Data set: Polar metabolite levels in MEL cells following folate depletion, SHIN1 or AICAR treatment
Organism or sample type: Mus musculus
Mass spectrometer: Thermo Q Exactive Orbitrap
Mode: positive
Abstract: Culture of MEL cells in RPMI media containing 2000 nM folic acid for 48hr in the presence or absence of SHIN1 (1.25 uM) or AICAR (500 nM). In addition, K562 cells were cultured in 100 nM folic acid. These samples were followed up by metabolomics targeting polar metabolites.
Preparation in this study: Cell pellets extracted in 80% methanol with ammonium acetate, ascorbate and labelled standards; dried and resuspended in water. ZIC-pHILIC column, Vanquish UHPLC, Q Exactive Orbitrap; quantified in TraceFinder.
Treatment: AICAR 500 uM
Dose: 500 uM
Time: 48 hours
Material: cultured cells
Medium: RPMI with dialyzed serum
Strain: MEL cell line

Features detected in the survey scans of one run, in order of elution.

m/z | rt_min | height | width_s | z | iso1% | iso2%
168.077 | 3.04 | 9.0e5 | 17 | - | - | -
327.054 | 3.04 | 8.8e5 | 14 | - | - | -
291.119 | 3.04 | 8.2e5 | 34 | - | - | -
226.046 | 3.04 | 7.9e5 | 20 | - | - | -
207.038 | 3.04 | 7.9e5 | 14 | - | - | -
465.042 | 3.04 | 7.7e5 | 4 | - | - | -
434.110 | 3.04 | 7.6e5 | 6 | 1 | 10 | -
367.135 | 3.04 | 6.6e5 | 17 | - | - | -
452.120 | 3.04 | 6.1e5 | 3 | - | - | -
321.129 | 3.04 | 6.1e5 | 4 | - | - | -
285.108 | 3.04 | 6.0e5 | 23 | - | - | -
238.082 | 3.04 | 5.8e5 | 31 | - | - | -
577.133 | 3.04 | 5.7e5 | 6 | - | - | -
273.119 | 3.04 | 5.5e5 | 7 | - | - | -
362.072 | 3.04 | 5.0e5 | 20 | - | - | -
466.137 | 3.04 | 4.8e5 | 10 | 1 | 8 | -
147.067 | 3.04 | 4.8e5 | 9 | - | - | -
348.140 | 3.04 | 4.7e5 | 11 | - | - | -
459.035 | 3.04 | 4.7e5 | 7 | - | - | -
214.091 | 3.04 | 4.6e5 | 34 | - | - | -
203.103 | 3.04 | 4.5e5 | 40 | - | - | -
308.098 | 3.04 | 4.5e5 | 25 | - | - | -
245.066 | 3.04 | 4.4e5 | 16 | - | - | -
420.095 | 3.04 | 4.4e5 | 4 | - | - | -
347.120 | 3.04 | 4.1e5 | 9 | - | - | -
259.056 | 3.04 | 3.9e5 | 6 | - | - | -
481.017 | 3.04 | 3.6e5 | 4 | - | - | -
362.108 | 3.04 | 3.6e5 | 13 | - | - | -
321.093 | 3.04 | 3.5e5 | 4 | - | - | -
324.093 | 3.04 | 3.5e5 | 17 | - | - | -
424.090 | 3.04 | 3.4e5 | 14 | - | - | -
173.132 | 3.04 | 3.2e5 | 11 | - | - | -
279.090 | 3.04 | 3.0e5 | 17 | - | - | -
297.119 | 3.04 | 3.0e5 | 4 | - | - | -
371.089 | 3.04 | 3.0e5 | 9 | 1 | 16 | 13
842.662 | 3.04 | 3.0e5 | 10 | - | - | -
232.093 | 3.04 | 3.0e5 | 13 | - | - | -
333.006 | 3.04 | 2.9e5 | 9 | - | - | -
776.644 | 3.04 | 2.9e5 | 13 | - | - | -
502.135 | 3.04 | 2.8e5 | 6 | - | - | -
253.128 | 3.04 | 2.7e5 | 4 | - | - | -
436.125 | 3.04 | 2.7e5 | 7 | - | - | -
349.124 | 3.04 | 2.7e5 | 7 | - | - | -
304.103 | 3.04 | 2.5e5 | 27 | - | - | -
758.604 | 3.04 | 2.5e5 | 6 | - | - | -
276.108 | 3.04 | 2.5e5 | 9 | - | - | -
320.098 | 3.04 | 2.5e5 | 26 | - | - | -
503.132 | 3.04 | 9.5e5 | 6 | 1 | 23 | -
277.103 | 3.04 | 7.0e5 | 44 | - | - | -
442.064 | 3.04 | 6.6e5 | 6 | - | - | -
310.113 | 3.04 | 3.9e5 | 19 | - | - | -
524.143 | 3.04 | 2.4e5 | 10 | - | - | -
202.071 | 3.06 | 1.9e6 | 34 | - | - | -
201.051 | 3.06 | 1.4e6 | 16 | - | - | -
231.061 | 3.06 | 9.4e5 | 20 | - | - | -
542.080 | 3.06 | 8.0e5 | 9 | 1 | 28 | -
109.040 | 3.06 | 8.0e5 | 11 | - | - | -
229.032 | 3.06 | 7.8e5 | 13 | - | - | -
274.103 | 3.06 | 7.2e5 | 11 | - | - | -
295.114 | 3.06 | 7.1e5 | 17 | - | - | -
229.046 | 3.06 | 6.9e5 | 21 | - | - | -
311.109 | 3.06 | 5.7e5 | 10 | - | - | -
168.066 | 3.06 | 5.1e5 | 20 | - | - | -
786.656 | 3.06 | 4.9e5 | 17 | - | - | -
113.023 | 3.06 | 4.3e5 | 20 | - | - | -
305.098 | 3.06 | 4.0e5 | 30 | - | - | -
304.114 | 3.06 | 4.0e5 | 14 | - | - | -
303.082 | 3.06 | 3.8e5 | 31 | - | - | -
200.075 | 3.06 | 3.6e5 | 21 | - | - | -
74.060 | 3.06 | 3.5e5 | 29 | - | - | -
279.159 | 3.06 | 3.4e5 | 37 | - | - | -
347.109 | 3.06 | 3.0e5 | 21 | - | - | -
256.129 | 3.06 | 2.9e5 | 16 | - | - | -
400.072 | 3.06 | 2.6e5 | 20 | - | - | -
268.093 | 3.06 | 2.5e5 | 7 | - | - | -
527.153 | 3.08 | 7.2e5 | 10 | - | - | -
186.076 | 3.08 | 5.5e5 | 26 | - | - | -
128.107 | 3.08 | 3.8e5 | 29 | - | - | -
129.066 | 3.08 | 3.8e5 | 9 | - | - | -
178.087 | 3.08 | 3.0e5 | 6 | - | - | -
314.181 | 3.08 | 2.9e5 | 10 | - | - | -
316.114 | 3.08 | 2.4e5 | 19 | - | - | -
264.072 | 3.09 | 8.8e5 | 20 | - | - | -
346.077 | 3.09 | 7.9e5 | 17 | 1 | 10 | -
415.116 | 3.09 | 3.7e5 | 17 | 1 | 15 | -
541.083 | 3.09 | 3.1e5 | 9 | - | - | -
289.055 | 3.11 | 1.2e6 | 17 | - | - | -
509.130 | 3.11 | 7.4e5 | 9 | - | - | -
406.028 | 3.11 | 4.2e5 | 13 | 1 | 11 | -
372.040 | 3.11 | 3.0e5 | 13 | - | - | -
130.050 | 3.13 | 1.5e6 | 24 | - | - | -
170.056 | 3.13 | 9.6e5 | 11 | - | - | -
115.050 | 3.13 | 8.3e5 | 17 | - | - | -
223.069 | 3.13 | 6.7e5 | 14 | - | - | -
97.076 | 3.13 | 6.1e5 | 27 | - | - | -
233.066 | 3.13 | 5.0e5 | 16 | - | - | -
539.141 | 3.13 | 4.9e5 | 11 | - | - | -
386.129 | 3.13 | 4.6e5 | 16 | 1 | 7 | -
329.052 | 3.14 | 2.4e5 | 14 | - | - | -
272.124 | 3.16 | 2.2e6 | 16 | 1 | 16 | -
264.108 | 3.16 | 2.1e6 | 19 | - | - | -
540.138 | 3.16 | 2.0e6 | 10 | 1 | 20 | -
277.119 | 3.16 | 1.2e6 | 14 | - | - | -
167.093 | 3.16 | 1.0e6 | 11 | - | - | -
368.119 | 3.16 | 6.7e5 | 23 | - | - | -
612.159 | 3.16 | 5.9e5 | 10 | - | - | -
452.121 | 3.16 | 4.8e5 | 4 | - | - | -
235.081 | 3.16 | 4.7e5 | 10 | - | - | -
140.082 | 3.16 | 4.6e5 | 13 | - | - | -
227.103 | 3.16 | 4.5e5 | 20 | - | - | -
302.135 | 3.16 | 4.2e5 | 31 | - | - | -
265.103 | 3.16 | 4.0e5 | 9 | - | - | -
350.108 | 3.16 | 3.8e5 | 20 | - | - | -
406.145 | 3.16 | 3.7e5 | 10 | - | - | -
309.129 | 3.16 | 3.7e5 | 11 | - | - | -
339.140 | 3.16 | 3.6e5 | 13 | - | - | -
334.125 | 3.16 | 3.5e5 | 17 | - | - | -
304.066 | 3.16 | 3.5e5 | 34 | - | - | -
112.039 | 3.16 | 3.3e5 | 10 | - | - | -
284.088 | 3.16 | 3.1e5 | 20 | - | - | -
213.124 | 3.16 | 2.8e5 | 6 | - | - | -
363.104 | 3.16 | 2.6e5 | 10 | - | - | -
324.129 | 3.16 | 2.6e5 | 10 | - | - | -
732.588 | 3.16 | 2.6e5 | 6 | - | - | -
245.113 | 3.18 | 2.0e6 | 19 | - | - | -
200.056 | 3.18 | 1.2e6 | 37 | - | - | -
97.040 | 3.18 | 7.1e5 | 11 | - | - | -
142.620 | 3.18 | 6.0e5 | 16 | - | - | -
235.101 | 3.18 | 5.5e5 | 21 | - | - | -
146.981 | 3.18 | 4.7e5 | 14 | - | - | -
292.066 | 3.18 | 3.7e5 | 16 | - | - | -
226.155 | 3.18 | 3.6e5 | 11 | - | - | -
297.108 | 3.18 | 2.8e5 | 17 | - | - | -
498.146 | 3.18 | 2.8e5 | 11 | - | - | -
431.080 | 3.18 | 2.5e5 | 13 | - | - | -
170.093 | 3.20 | 2.4e6 | 16 | - | - | -
405.119 | 3.20 | 1.3e6 | 9 | - | - | -
200.072 | 3.20 | 1.1e6 | 11 | - | - | -
299.087 | 3.20 | 1.0e6 | 23 | 1 | 6 | -
144.982 | 3.20 | 8.6e5 | 16 | - | - | -
216.087 | 3.20 | 8.4e5 | 23 | - | - | -
426.125 | 3.20 | 6.4e5 | 16 | - | - | -
510.090 | 3.20 | 5.7e5 | 9 | 1 | 12 | -
334.094 | 3.20 | 4.8e5 | 10 | - | - | -
405.132 | 3.20 | 4.7e5 | 10 | - | - | -
428.097 | 3.20 | 3.8e5 | 10 | - | - | -
374.119 | 3.20 | 3.6e5 | 23 | - | - | -
391.085 | 3.20 | 3.5e5 | 27 | - | - | -
394.115 | 3.20 | 3.5e5 | 4 | - | - | -
257.113 | 3.20 | 3.4e5 | 21 | - | - | -
104.107 | 3.20 | 3.1e5 | 6 | - | - | -
72.044 | 3.20 | 3.0e5 | 10 | - | - | -
325.124 | 3.20 | 2.8e5 | 9 | - | - | -
259.093 | 3.21 | 1.7e6 | 26 | 1 | 12 | -
400.153 | 3.21 | 6.6e5 | 10 | 1 | 8 | -
246.097 | 3.23 | 2.2e6 | 21 | - | - | -
214.069 | 3.23 | 1.7e6 | 13 | - | - | -
204.087 | 3.23 | 1.1e6 | 30 | - | - | -
144.066 | 3.23 | 8.1e5 | 33 | - | - | -
419.147 | 3.23 | 8.1e5 | 9 | 1 | 9 | -
199.108 | 3.23 | 6.4e5 | 20 | - | - | -
148.097 | 3.23 | 5.8e5 | 11 | - | - | -
374.038 | 3.23 | 5.5e5 | 8 | - | - | -
161.092 | 3.23 | 4.7e5 | 17 | - | - | -
146.081 | 3.23 | 4.6e5 | 16 | - | - | -
188.092 | 3.23 | 4.5e5 | 14 | - | - | -
129.066 | 3.23 | 3.4e5 | 7 | - | - | -
84.044 | 3.23 | 3.2e5 | 19 | - | - | -
91.716 | 3.23 | 2.9e5 | 7 | - | - | -
509.093 | 3.23 | 2.8e5 | 10 | - | - | -
265.111 | 3.23 | 2.5e5 | 9 | - | - | -
390.156 | 3.23 | 1.3e6 | 7 | - | - | -
494.130 | 3.23 | 8.3e5 | 7 | - | - | -
495.126 | 3.25 | 2.0e6 | 7 | 1 | 21 | -
295.064 | 3.25 | 1.6e6 | 11 | - | - | -
217.087 | 3.25 | 1.1e6 | 10 | - | - | -
261.061 | 3.25 | 1.0e6 | 16 | - | - | -
114.055 | 3.25 | 9.0e5 | 14 | - | - | -
193.084 | 3.25 | 8.3e5 | 13 | - | - | -
248.113 | 3.25 | 8.0e5 | 27 | - | - | -
340.132 | 3.25 | 7.9e5 | 5 | - | - | -
236.077 | 3.25 | 7.7e5 | 23 | - | - | -
306.082 | 3.25 | 7.2e5 | 38 | 1 | 6 | -
364.105 | 3.25 | 6.2e5 | 10 | - | - | -
282.109 | 3.25 | 6.0e5 | 10 | - | - | -
318.136 | 3.25 | 5.7e5 | 6 | - | - | -
212.103 | 3.25 | 4.2e5 | 14 | - | - | -
318.042 | 3.25 | 4.0e5 | 12 | - | - | -
187.061 | 3.25 | 3.7e5 | 14 | - | - | -
196.108 | 3.25 | 3.6e5 | 10 | - | - | -
322.077 | 3.25 | 3.4e5 | 10 | - | - | -
253.129 | 3.25 | 3.2e5 | 16 | - | - | -
413.134 | 3.25 | 2.9e5 | 6 | - | - | -
124.087 | 3.25 | 2.8e5 | 10 | - | - | -
387.141 | 3.25 | 2.7e5 | 10 | - | - | -
391.103 | 3.26 | 1.2e6 | 10 | - | - | -
272.040 | 3.26 | 4.6e5 | 20 | - | - | -
484.147 | 3.28 | 6.4e5 | 9 | 1 | 13 | -
279.135 | 3.28 | 5.4e5 | 14 | - | - | -
232.101 | 3.28 | 4.1e5 | 14 | - | - | -
230.102 | 3.28 | 4.1e5 | 19 | - | - | -
248.237 | 3.28 | 4.0e5 | 17 | - | - | -
88.039 | 3.28 | 3.9e5 | 23 | - | - | -
378.120 | 3.28 | 3.5e5 | 11 | - | - | -
511.159 | 3.28 | 3.5e5 | 9 | 1 | 15 | -
384.157 | 3.30 | 1.8e6 | 11 | 1 | 24 | -
386.138 | 3.30 | 1.5e6 | 9 | - | - | -
299.105 | 3.30 | 1.2e6 | 6 | 1 | 14 | -
198.076 | 3.30 | 9.6e5 | 19 | - | - | -
372.107 | 3.30 | 5.9e5 | 9 | - | - | -
383.161 | 3.30 | 5.3e5 | 9 | - | - | -
414.082 | 3.30 | 5.1e5 | 10 | - | - | -
469.184 | 3.30 | 5.0e5 | 7 | - | - | -
556.168 | 3.30 | 4.5e5 | 7 | - | - | -
175.072 | 3.30 | 4.1e5 | 21 | - | - | -
541.205 | 3.30 | 3.9e5 | 7 | - | - | -
418.163 | 3.30 | 3.4e5 | 9 | - | - | -
815.635 | 3.30 | 3.4e5 | 14 | - | - | -
744.554 | 3.30 | 2.8e5 | 6 | - | - | -
200.092 | 3.30 | 2.5e5 | 6 | - | - | -
532.076 | 3.30 | 2.5e5 | 9 | - | - | -
272.088 | 3.30 | 2.5e5 | 29 | - | - | -
374.092 | 3.30 | 2.4e5 | 9 | - | - | -
480.200 | 3.30 | 2.4e5 | 7 | - | - | -
278.104 | 3.30 | 1.6e6 | 10 | 1 | 17 | -
453.103 | 3.30 | 1.5e6 | 9 | - | - | -
398.147 | 3.30 | 1.1e6 | 9 | - | - | -
385.141 | 3.30 | 4.1e5 | 10 | - | - | -
383.119 | 3.32 | 6.6e5 | 14 | - | - | -
226.092 | 3.32 | 6.5e5 | 24 | - | - | -
188.069 | 3.32 | 6.5e5 | 14 | - | - | -
126.055 | 3.32 | 5.5e5 | 14 | - | - | -
243.061 | 3.32 | 4.9e5 | 23 | - | - | -
507.168 | 3.32 | 4.5e5 | 7 | - | - | -
486.089 | 3.32 | 4.2e5 | 11 | - | - | -
286.091 | 3.32 | 3.5e5 | 29 | - | - | -
501.184 | 3.32 | 3.4e5 | 6 | - | - | -
312.137 | 3.32 | 3.3e5 | 7 | - | - | -
401.100 | 3.32 | 3.2e5 | 13 | - | - | -
412.126 | 3.32 | 3.1e5 | 16 | - | - | -
542.153 | 3.32 | 2.8e5 | 7 | - | - | -
397.150 | 3.32 | 2.7e5 | 7 | - | - | -
344.063 | 3.32 | 2.5e5 | 6 | - | - | -
470.132 | 3.33 | 4.1e5 | 10 | - | - | -
359.126 | 3.33 | 3.9e5 | 14 | - | - | -
137.035 | 3.35 | 2.0e6 | 13 | - | - | -
344.114 | 3.35 | 1.0e6 | 11 | - | - | -
508.164 | 3.35 | 7.9e5 | 7 | 1 | 22 | -
339.109 | 3.35 | 6.9e5 | 11 | - | - | -
387.071 | 3.35 | 4.9e5 | 13 | - | - | -
612.138 | 3.35 | 4.0e5 | 6 | - | - | -
532.131 | 3.35 | 2.8e5 | 9 | 1 | 16 | -
277.109 | 3.35 | 2.5e5 | 7 | - | - | -
285.072 | 3.35 | 1.6e6 | 21 | 1 | 13 | -
428.157 | 3.37 | 2.2e6 | 9 | 1 | 20 | -
500.179 | 3.37 | 1.7e6 | 9 | - | - | -
209.053 | 3.37 | 1.5e6 | 13 | - | - | -
200.103 | 3.37 | 1.3e6 | 24 | - | - | -
408.114 | 3.37 | 7.7e5 | 23 | 1 | 23 | -
427.161 | 3.37 | 6.3e5 | 9 | - | - | -
287.099 | 3.37 | 5.4e5 | 17 | - | - | -
499.183 | 3.37 | 5.0e5 | 9 | - | - | -
206.103 | 3.37 | 4.8e5 | 19 | - | - | -
318.099 | 3.37 | 4.6e5 | 9 | - | - | -
204.051 | 3.37 | 3.4e5 | 7 | - | - | -
199.119 | 3.37 | 3.3e5 | 14 | - | - | -
442.137 | 3.37 | 3.2e5 | 14 | - | - | -
341.098 | 3.37 | 2.8e5 | 19 | - | - | -
540.155 | 3.37 | 2.8e5 | 14 | - | - | -
131.034 | 3.37 | 2.8e5 | 11 | - | - | -
91.717 | 3.37 | 2.7e5 | 6 | - | - | -
436.057 | 3.37 | 2.7e5 | 11 | - | - | -
255.034 | 3.39 | 1.7e6 | 16 | - | - | -
381.119 | 3.39 | 1.3e6 | 14 | - | - | -
345.060 | 3.39 | 6.4e5 | 11 | - | - | -
255.170 | 3.39 | 5.1e5 | 31 | - | - | -
350.038 | 3.39 | 4.4e5 | 16 | - | - | -
165.014 | 3.39 | 3.8e5 | 11 | - | - | -
508.077 | 3.39 | 3.6e5 | 10 | - | - | -
207.038 | 3.39 | 3.5e5 | 16 | - | - | -
593.094 | 3.39 | 3.1e5 | 10 | - | - | -
495.163 | 3.39 | 2.9e5 | 10 | - | - | -
273.060 | 3.40 | 5.1e5 | 13 | - | - | -
109.040 | 3.42 | 7.1e5 | 21 | - | - | -
352.121 | 3.42 | 6.6e5 | 13 | - | - | -
221.077 | 3.42 | 5.5e5 | 13 | - | - | -
326.099 | 3.42 | 5.2e5 | 10 | - | - | -
353.117 | 3.42 | 3.7e5 | 22 | - | - | -
145.061 | 3.42 | 3.6e5 | 7 | - | - | -
432.095 | 3.42 | 3.4e5 | 14 | - | - | -
440.177 | 3.42 | 2.8e5 | 11 | - | - | -
768.589 | 3.42 | 2.5e5 | 7 | - | - | -
412.162 | 3.42 | 2.4e5 | 12 | - | - | -
347.054 | 3.42 | 3.8e5 | 11 | - | - | -
526.139 | 3.42 | 3.1e5 | 14 | - | - | -
345.079 | 3.42 | 3.0e5 | 14 | - | - | -
588.139 | 3.44 | 1.8e6 | 16 | - | - | -
215.016 | 3.44 | 1.5e6 | 16 | - | - | -
126.066 | 3.44 | 1.1e6 | 13 | - | - | -
249.078 | 3.44 | 1.0e6 | 14 | - | - | -
194.084 | 3.44 | 9.4e5 | 20 | - | - | -
236.998 | 3.44 | 6.7e5 | 20 | - | - | -
293.103 | 3.44 | 6.5e5 | 10 | - | - | -
172.024 | 3.44 | 5.6e5 | 20 | - | - | -
404.103 | 3.44 | 5.6e5 | 11 | - | - | -
147.077 | 3.44 | 5.2e5 | 19 | - | - | -
275.124 | 3.44 | 5.2e5 | 17 | - | - | -
141.036 | 3.44 | 4.5e5 | 7 | - | - | -
110.024 | 3.44 | 3.1e5 | 13 | - | - | -
396.130 | 3.44 | 3.0e5 | 17 | - | - | -
177.087 | 3.44 | 2.6e5 | 6 | - | - | -
276.020 | 3.44 | 2.6e5 | 13 | - | - | -
366.118 | 3.44 | 2.6e5 | 17 | - | - | -
489.120 | 3.44 | 2.5e5 | 4 | - | - | -
427.137 | 3.45 | 3.8e5 | 16 | - | - | -
261.072 | 3.45 | 2.7e5 | 20 | - | - | -
481.148 | 3.45 | 2.6e5 | 11 | - | - | -
208.082 | 3.47 | 1.8e6 | 23 | - | - | -
173.042 | 3.47 | 1.6e6 | 19 | - | - | -
587.142 | 3.47 | 1.6e6 | 14 | - | - | -
119.034 | 3.47 | 1.6e6 | 14 | - | - | -
205.082 | 3.47 | 1.5e6 | 20 | - | - | -
244.093 | 3.47 | 1.4e6 | 17 | - | - | -
435.055 | 3.47 | 1.4e6 | 14 | - | - | -
187.108 | 3.47 | 1.3e6 | 33 | - | - | -
277.016 | 3.47 | 1.2e6 | 16 | - | - | -
137.071 | 3.47 | 1.1e6 | 14 | - | - | -
168.087 | 3.47 | 1.0e6 | 9 | - | - | -
428.107 | 3.47 | 9.7e5 | 14 | - | - | -
276.077 | 3.47 | 9.0e5 | 13 | - | - | -
340.123 | 3.47 | 8.8e5 | 14 | - | - | -
330.084 | 3.47 | 8.7e5 | 15 | - | - | -
373.055 | 3.47 | 7.8e5 | 11 | - | - | -
231.067 | 3.47 | 7.4e5 | 14 | - | - | -
434.058 | 3.47 | 7.3e5 | 16 | - | - | -
482.172 | 3.47 | 6.2e5 | 13 | - | - | -
329.133 | 3.47 | 6.0e5 | 10 | - | - | -
219.067 | 3.47 | 6.0e5 | 13 | - | - | -
334.077 | 3.47 | 5.8e5 | 21 | - | - | -
129.036 | 3.47 | 5.7e5 | 13 | - | - | -
105.055 | 3.47 | 5.6e5 | 16 | - | - | -
177.057 | 3.47 | 5.3e5 | 16 | - | - | -
213.124 | 3.47 | 4.9e5 | 20 | - | - | -
225.087 | 3.47 | 4.7e5 | 10 | - | - | -
254.038 | 3.47 | 4.3e5 | 16 | - | - | -
237.023 | 3.47 | 4.0e5 | 19 | - | - | -
586.145 | 3.47 | 3.9e5 | 10 | - | - | -
378.140 | 3.47 | 3.2e5 | 7 | - | - | -
397.126 | 3.47 | 3.1e5 | 6 | - | - | -
812.672 | 3.47 | 3.0e5 | 7 | - | - | -
768.553 | 3.47 | 3.0e5 | 21 | - | - | -
451.007 | 3.47 | 3.0e5 | 14 | - | - | -
543.147 | 3.47 | 2.9e5 | 4 | - | - | -
730.574 | 3.47 | 2.8e5 | 10 | - | - | -
389.029 | 3.47 | 2.8e5 | 13 | - | - | -
303.071 | 3.47 | 2.7e5 | 10 | - | - | -
446.158 | 3.47 | 2.7e5 | 10 | - | - | -
418.098 | 3.47 | 2.6e5 | 16 | - | - | -
266.114 | 3.47 | 2.6e5 | 13 | - | - | -
513.174 | 3.47 | 2.6e5 | 7 | - | - | -
379.088 | 3.47 | 2.5e5 | 11 | - | - | -
274.092 | 3.47 | 2.5e5 | 18 | - | - | -
294.082 | 3.47 | 2.5e5 | 10 | - | - | -
439.173 | 3.47 | 1.6e6 | 14 | - | - | -
376.140 | 3.47 | 4.5e5 | 10 | - | - | -
290.093 | 3.49 | 1.8e6 | 13 | - | - | -
501.170 | 3.49 | 1.7e6 | 11 | 1 | 22 | -
230.114 | 3.49 | 5.3e5 | 34 | - | - | -
447.105 | 3.49 | 3.7e5 | 14 | - | - | -
159.046 | 3.49 | 3.5e5 | 11 | - | - | -
128.034 | 3.49 | 2.9e5 | 7 | - | - | -
132.085 | 3.49 | 2.8e5 | 13 | - | - | -
284.233 | 3.49 | 2.5e5 | 20 | - | - | -
295.054 | 3.49 | 2.4e5 | 6 | - | - | -
275.088 | 3.51 | 2.2e6 | 13 | 1 | 15 | -
114.068 | 3.51 | 2.2e6 | 6 | - | - | -
377.136 | 3.51 | 1.4e6 | 16 | - | - | -
185.101 | 3.51 | 1.2e6 | 10 | - | - | -
354.156 | 3.51 | 7.0e5 | 14 | - | - | -
139.087 | 3.51 | 6.6e5 | 14 | - | - | -
142.050 | 3.51 | 6.6e5 | 60 | - | - | -
486.169 | 3.51 | 4.0e5 | 14 | - | - | -
352.088 | 3.51 | 3.0e5 | 13 | - | - | -
229.155 | 3.51 | 2.7e5 | 26 | - | - | -
146.165 | 3.51 | 2.7e5 | 6 | - | - | -
385.105 | 3.51 | 2.5e5 | 7 | - | - | -
269.046 | 3.51 | 2.5e5 | 4 | - | - | -
380.136 | 3.52 | 7.3e5 | 12 | 1 | 21 | -
186.090 | 3.54 | 1.3e6 | 17 | - | - | -
398.110 | 3.54 | 1.1e6 | 18 | - | - | -
326.109 | 3.54 | 1.0e6 | 13 | - | - | -
121.076 | 3.54 | 9.8e5 | 20 | - | - | -
193.078 | 3.54 | 8.1e5 | 13 | - | - | -
190.035 | 3.54 | 6.8e5 | 37 | - | - | -
463.137 | 3.54 | 6.0e5 | 11 | 1 | 19 | -
253.067 | 3.54 | 5.2e5 | 15 | - | - | -
283.093 | 3.54 | 5.2e5 | 17 | - | - | -
244.101 | 3.54 | 3.8e5 | 13 | - | - | -
438.177 | 3.54 | 3.5e5 | 13 | - | - | -
380.119 | 3.54 | 3.3e5 | 17 | - | - | -
